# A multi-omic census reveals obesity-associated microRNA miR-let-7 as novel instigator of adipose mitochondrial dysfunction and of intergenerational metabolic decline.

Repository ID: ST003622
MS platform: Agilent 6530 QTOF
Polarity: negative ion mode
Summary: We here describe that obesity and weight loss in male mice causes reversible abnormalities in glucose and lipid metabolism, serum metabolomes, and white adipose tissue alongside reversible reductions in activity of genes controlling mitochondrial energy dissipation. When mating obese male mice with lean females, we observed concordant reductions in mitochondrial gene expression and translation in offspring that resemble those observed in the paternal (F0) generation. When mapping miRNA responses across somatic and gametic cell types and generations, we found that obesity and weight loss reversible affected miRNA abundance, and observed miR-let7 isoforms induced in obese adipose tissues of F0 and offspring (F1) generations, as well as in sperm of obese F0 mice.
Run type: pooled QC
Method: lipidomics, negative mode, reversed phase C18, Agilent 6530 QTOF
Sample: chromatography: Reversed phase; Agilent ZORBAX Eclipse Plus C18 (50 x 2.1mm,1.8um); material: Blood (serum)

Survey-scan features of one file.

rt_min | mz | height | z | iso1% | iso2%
6.09 | 1189.754 | 1.3e3 | 1 | 69 | -
6.09 | 1192.616 | 1.2e3 | 1 | 69 | -
6.09 | 878.575 | 1.2e3 | - | - | -
6.09 | 1116.632 | 2.0e3 | 1 | 68 | 27
6.09 | 856.615 | 1.3e3 | - | - | -
6.09 | 171.132 | 1.3e3 | - | - | -
6.09 | 782.530 | 1.2e3 | 1 | 77 | -
6.10 | 393.373 | 1.6e3 | - | - | -
6.10 | 1110.615 | 1.5e3 | - | - | -
6.10 | 782.538 | 1.3e3 | 1 | 69 | -
6.10 | 762.543 | 1.2e3 | - | - | -
6.11 | 840.639 | 1.5e3 | - | - | -
6.11 | 276.996 | 1.4e3 | - | - | -
6.11 | 294.182 | 1.4e3 | - | - | -
6.12 | 341.111 | 1.7e3 | - | - | -
6.13 | 291.196 | 2.4e3 | - | - | -
6.13 | 101.001 | 1.9e3 | - | - | -
6.14 | 240.091 | 1.3e3 | - | - | -
6.14 | 447.035 | 1.2e3 | - | - | -
6.14 | 1198.634 | 1.2e3 | - | - | -
6.14 | 253.140 | 1.1e3 | - | - | -
6.14 | 565.446 | 2.8e3 | 1 | 42 | -
6.14 | 940.627 | 1.8e3 | 1 | 72 | 35
6.14 | 165.040 | 1.6e3 | - | - | -
6.14 | 817.574 | 1.3e3 | - | - | -
6.14 | 101.021 | 1.2e3 | - | - | -
6.14 | 113.101 | 1.2e3 | - | - | -
6.15 | 702.543 | 2.6e3 | 1 | 54 | -
6.15 | 610.539 | 1.5e3 | - | - | -
6.16 | 225.061 | 2.2e3 | - | - | -
6.16 | 335.034 | 1.4e3 | - | - | -
6.17 | 793.558 | 2.2e3 | - | - | -
6.17 | 253.033 | 1.8e3 | - | - | -
6.17 | 596.534 | 1.5e3 | - | - | -
6.18 | 925.656 | 2.2e3 | - | - | -
6.18 | 904.592 | 1.2e3 | - | - | -
6.18 | 874.579 | 1.2e3 | - | - | -
6.18 | 511.348 | 1.5e3 | - | - | -
6.18 | 203.029 | 1.5e3 | - | - | -
6.18 | 847.947 | 1.4e3 | - | - | -
